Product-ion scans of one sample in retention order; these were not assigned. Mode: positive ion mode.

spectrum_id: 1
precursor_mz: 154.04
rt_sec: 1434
moz: [58.0663,59.0741,69.9620,131.9620,149.9726]
int: [98,167,54,700,999]

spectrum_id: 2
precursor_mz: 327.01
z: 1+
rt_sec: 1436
moz: [98.9851,174.9929,251.0011]
int: [999,513,218]

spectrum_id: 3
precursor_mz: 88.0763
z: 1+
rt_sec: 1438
moz: [70.0662,72.0454,72.0818,88.0766]
int: [248,84,258,999]

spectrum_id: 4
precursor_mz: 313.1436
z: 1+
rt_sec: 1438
moz: [91.0551,149.0240,205.0861,272.9711]
int: [999,547,51,153]

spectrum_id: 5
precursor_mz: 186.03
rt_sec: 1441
moz: [83.0864,88.0225,104.9931,163.0188,181.0294,186.0339]
int: [41,364,217,999,961,45]

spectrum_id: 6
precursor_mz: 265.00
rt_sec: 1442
moz: [223.9776,241.9883,256.0042]
int: [395,999,325]

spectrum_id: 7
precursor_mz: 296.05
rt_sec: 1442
moz: [88.0767,128.9542,184.0200,240.0826,250.9891,269.0358]
int: [212,51,999,462,385,241]

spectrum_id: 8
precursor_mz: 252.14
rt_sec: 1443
moz: [98.9850,104.1079,223.9776,224.9800,241.9882,242.9913]
int: [68,94,436,50,999,118]

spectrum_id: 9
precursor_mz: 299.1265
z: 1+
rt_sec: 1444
moz: [130.9391,153.0142,187.0017,243.0645]
int: [415,78,999,182]

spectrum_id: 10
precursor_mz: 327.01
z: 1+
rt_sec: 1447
moz: [98.9850,174.9928,251.0011]
int: [999,559,192]

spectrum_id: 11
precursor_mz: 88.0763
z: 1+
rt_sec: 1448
moz: [70.0662,72.0454,72.0818,88.0766]
int: [235,76,267,999]

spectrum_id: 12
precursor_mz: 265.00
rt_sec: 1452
moz: [223.9777,241.9883,256.0039]
int: [444,999,329]

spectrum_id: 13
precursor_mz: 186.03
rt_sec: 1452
moz: [83.0866,88.0225,104.9932,139.0183,163.0188,181.0294,182.0329]
int: [70,412,187,46,999,925,47]

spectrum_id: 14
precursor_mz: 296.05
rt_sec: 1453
moz: [88.0766,128.9545,168.0423,184.0198,240.0828,250.9883,269.0359]
int: [184,60,52,999,584,384,255]

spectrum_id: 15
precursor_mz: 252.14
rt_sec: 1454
moz: [98.9851,104.1079,223.9777,241.9883,242.9915]
int: [60,78,393,999,101]

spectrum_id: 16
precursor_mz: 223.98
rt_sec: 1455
moz: [62.9829,149.0239,177.0557,223.9785]
int: [79,999,417,119]

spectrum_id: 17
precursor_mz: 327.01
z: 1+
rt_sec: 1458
moz: [98.9851,174.9930,251.0009]
int: [999,493,186]

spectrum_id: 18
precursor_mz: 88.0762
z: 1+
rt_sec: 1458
moz: [70.0662,72.0455,72.0818,88.0767]
int: [235,87,257,999]

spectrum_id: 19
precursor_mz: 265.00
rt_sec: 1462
moz: [223.9779,241.9883,256.0042]
int: [414,999,331]

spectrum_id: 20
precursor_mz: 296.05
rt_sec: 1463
moz: [88.0766,128.9545,184.0199,240.0826,241.0841,250.9889,269.0355]
int: [189,40,999,588,56,458,255]

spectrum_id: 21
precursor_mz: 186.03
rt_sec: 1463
moz: [83.0865,88.0225,104.9931,128.9543,163.0188,181.0294]
int: [63,399,172,55,962,999]

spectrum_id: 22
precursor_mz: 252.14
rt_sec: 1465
moz: [98.9850,104.1078,223.9778,241.9883,242.9912]
int: [53,79,414,999,95]

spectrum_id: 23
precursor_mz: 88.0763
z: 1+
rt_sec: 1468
moz: [70.0662,72.0454,72.0818,88.0766]
int: [232,91,267,999]

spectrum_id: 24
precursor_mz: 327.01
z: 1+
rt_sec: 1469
moz: [98.9850,174.9928,251.0011]
int: [999,603,242]

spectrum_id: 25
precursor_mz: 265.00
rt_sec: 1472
moz: [223.9776,241.9882,256.0038]
int: [387,999,342]

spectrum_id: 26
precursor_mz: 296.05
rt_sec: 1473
moz: [88.0765,128.9537,184.0196,208.8939,212.8479,240.0825,250.9895,269.0363,281.9694]
int: [147,52,999,43,40,577,333,267,41]

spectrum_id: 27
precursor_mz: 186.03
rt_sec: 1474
moz: [83.0865,88.0224,104.9932,163.0187,181.0293,182.0327]
int: [60,405,130,999,936,41]

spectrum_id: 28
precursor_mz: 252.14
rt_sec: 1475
moz: [98.9850,104.1077,223.9776,224.9792,241.9882,242.9914]
int: [63,75,414,43,999,102]

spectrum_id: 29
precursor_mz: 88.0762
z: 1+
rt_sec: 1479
moz: [70.0661,72.0454,72.0818,88.0766]
int: [224,81,254,999]

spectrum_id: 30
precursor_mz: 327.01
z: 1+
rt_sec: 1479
moz: [98.9850,174.9928,251.0010]
int: [999,491,201]

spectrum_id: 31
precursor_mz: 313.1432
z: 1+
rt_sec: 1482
moz: [91.0551,149.0238,272.9708]
int: [999,481,120]

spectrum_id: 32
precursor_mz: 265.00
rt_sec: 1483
moz: [223.9775,241.9881,256.0038]
int: [452,999,337]

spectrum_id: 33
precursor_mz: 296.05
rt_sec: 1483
moz: [88.0766,128.9540,184.0198,240.0823,250.9893,269.0352]
int: [191,53,999,618,429,246]

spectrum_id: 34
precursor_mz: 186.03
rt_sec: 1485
moz: [88.0224,104.9932,121.0083,163.0187,181.0294,182.0329]
int: [378,168,46,999,901,43]

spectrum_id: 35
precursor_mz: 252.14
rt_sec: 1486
moz: [98.9850,104.1077,223.9775,241.9882,242.9907]
int: [65,69,401,999,99]

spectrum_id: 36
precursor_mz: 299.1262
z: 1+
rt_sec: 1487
moz: [57.0711,130.9390,153.0138,187.0016,243.0650]
int: [43,399,75,999,168]

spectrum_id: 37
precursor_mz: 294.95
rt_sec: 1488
moz: [88.0768,104.9401,157.0497,184.0194,240.0821,250.9894,269.0352,294.9524]
int: [14,12,22,119,84,114,58,999]

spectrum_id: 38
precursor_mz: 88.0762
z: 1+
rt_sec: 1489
moz: [70.0662,72.0454,72.0818,88.0766]
int: [234,82,267,999]

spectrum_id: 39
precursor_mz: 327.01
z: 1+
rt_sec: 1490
moz: [98.9850,174.9927,251.0011]
int: [999,535,215]

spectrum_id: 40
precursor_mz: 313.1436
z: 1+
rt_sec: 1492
moz: [91.0551,149.0239,272.9704]
int: [999,516,134]

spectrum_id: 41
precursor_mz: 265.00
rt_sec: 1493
moz: [223.9775,241.9880,256.0037]
int: [402,999,299]

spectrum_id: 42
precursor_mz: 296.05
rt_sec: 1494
moz: [88.0768,128.9540,184.0198,234.9197,240.0824,250.9895,269.0366,287.0668]
int: [190,48,999,47,504,473,279,41]

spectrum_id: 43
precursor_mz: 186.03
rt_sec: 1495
moz: [83.0864,88.0225,104.9930,163.0187,181.0293]
int: [49,449,163,999,998]

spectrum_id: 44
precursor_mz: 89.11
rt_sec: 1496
moz: [70.0662,72.0454,72.0818]
int: [170,233,999]

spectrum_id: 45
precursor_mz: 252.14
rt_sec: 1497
moz: [98.9850,104.1078,223.9776,241.9882,242.9904]
int: [55,91,398,999,92]

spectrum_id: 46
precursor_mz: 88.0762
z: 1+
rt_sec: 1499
moz: [70.0661,72.0454,72.0818,88.0766]
int: [236,84,255,999]

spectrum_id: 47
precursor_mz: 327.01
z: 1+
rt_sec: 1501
moz: [98.9850,174.9927,251.0008]
int: [999,548,215]

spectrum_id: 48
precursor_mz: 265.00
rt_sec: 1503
moz: [223.9777,241.9883,256.0042]
int: [452,999,345]

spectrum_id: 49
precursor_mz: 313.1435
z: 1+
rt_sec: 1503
moz: [91.0552,92.0584,149.0240,272.9709]
int: [999,44,568,166]

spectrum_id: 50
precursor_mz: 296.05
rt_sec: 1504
moz: [88.0767,184.0201,240.0829,250.9895,269.0360,293.9433]
int: [227,999,569,448,283,42]

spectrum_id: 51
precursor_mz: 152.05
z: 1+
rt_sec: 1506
moz: [58.0662,59.0501,59.0741,89.0607,109.0655,152.0478]
int: [105,8,176,26,7,999]

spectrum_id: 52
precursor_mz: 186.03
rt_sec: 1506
moz: [83.0865,88.0225,104.9931,163.0188,164.0219,181.0294,182.0331]
int: [47,414,145,973,44,999,45]

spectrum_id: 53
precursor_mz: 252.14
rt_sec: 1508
moz: [98.9849,104.1077,223.9774,241.9880,242.9907]
int: [52,75,413,999,102]

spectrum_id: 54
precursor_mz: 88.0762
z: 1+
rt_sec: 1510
moz: [70.0662,72.0454,72.0818,88.0766]
int: [224,79,259,999]

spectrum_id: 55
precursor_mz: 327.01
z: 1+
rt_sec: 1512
moz: [98.9850,174.9928,251.0009]
int: [999,562,200]

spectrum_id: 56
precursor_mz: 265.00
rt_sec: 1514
moz: [223.9777,241.9883,256.0041]
int: [429,999,334]

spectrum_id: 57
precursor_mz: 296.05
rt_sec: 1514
moz: [88.0766,128.9542,184.0200,223.9778,238.1483,240.0821,250.9897,269.0352,278.9153]
int: [198,40,999,44,45,522,358,259,44]

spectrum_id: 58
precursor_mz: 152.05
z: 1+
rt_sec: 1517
moz: [58.0663,59.0502,59.0741,88.1065,89.0606,109.0654,152.0479]
int: [118,7,159,7,21,8,999]

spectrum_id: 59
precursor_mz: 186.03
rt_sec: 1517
moz: [83.0864,88.0225,104.9931,163.0187,181.0294]
int: [44,378,133,999,953]

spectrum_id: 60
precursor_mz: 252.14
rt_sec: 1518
moz: [98.9850,104.1078,223.9776,241.9883,242.9911]
int: [54,73,404,999,100]

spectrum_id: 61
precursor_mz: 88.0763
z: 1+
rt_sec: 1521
moz: [70.0662,72.0455,72.0818,88.0766]
int: [220,75,246,999]

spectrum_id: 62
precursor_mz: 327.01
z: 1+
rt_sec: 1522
moz: [98.9850,174.9928,251.0007]
int: [999,522,220]

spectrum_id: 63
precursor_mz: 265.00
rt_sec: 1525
moz: [223.9777,241.9882,256.0040]
int: [418,999,314]

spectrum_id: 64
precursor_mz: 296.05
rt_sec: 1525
moz: [88.0766,131.0359,184.0198,240.0828,250.9879,269.0356]
int: [194,45,999,593,478,345]

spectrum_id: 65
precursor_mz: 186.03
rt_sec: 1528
moz: [88.0225,104.9929,139.0189,163.0187,181.0294]
int: [373,108,44,999,967]

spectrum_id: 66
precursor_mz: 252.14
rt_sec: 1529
moz: [98.9849,104.1078,223.9776,224.9802,241.9883,242.9904]
int: [50,69,438,42,999,102]

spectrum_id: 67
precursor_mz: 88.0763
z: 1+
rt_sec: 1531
moz: [70.0662,72.0455,72.0818,88.0766]
int: [235,73,255,999]

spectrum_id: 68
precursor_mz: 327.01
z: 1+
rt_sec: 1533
moz: [98.9850,174.9928,251.0011]
int: [999,536,224]

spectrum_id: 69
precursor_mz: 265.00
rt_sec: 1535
moz: [223.9778,241.9883,256.0040]
int: [463,999,362]

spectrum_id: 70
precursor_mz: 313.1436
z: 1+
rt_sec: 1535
moz: [91.0552,92.0584,149.0240,205.0871,272.9705]
int: [999,41,553,47,135]

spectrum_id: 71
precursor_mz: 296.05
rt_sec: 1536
moz: [88.0766,128.9540,184.0199,240.0814,250.9886,269.0356,278.9189]
int: [181,52,999,408,446,208,40]

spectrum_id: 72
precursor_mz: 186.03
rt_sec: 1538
moz: [88.0225,104.9930,163.0188,181.0294]
int: [346,155,999,874]

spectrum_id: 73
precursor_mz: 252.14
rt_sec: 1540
moz: [98.9849,104.1078,223.9776,224.9810,241.9883,242.9915]
int: [51,73,441,40,999,94]

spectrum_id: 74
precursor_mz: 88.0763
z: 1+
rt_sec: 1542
moz: [70.0662,72.0455,72.0818,88.0767]
int: [233,83,263,999]

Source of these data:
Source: Avena barbata
Mass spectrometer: Q Exactive
Preparation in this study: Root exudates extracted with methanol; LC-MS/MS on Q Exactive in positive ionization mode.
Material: root exudate
Method: positive mode, MS/MS, Q Exactive
Time: 6 weeks
Extract: methanol
Setting: hydroponic culture
Title: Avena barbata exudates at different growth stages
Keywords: Plant exudates, LCMS, Avena
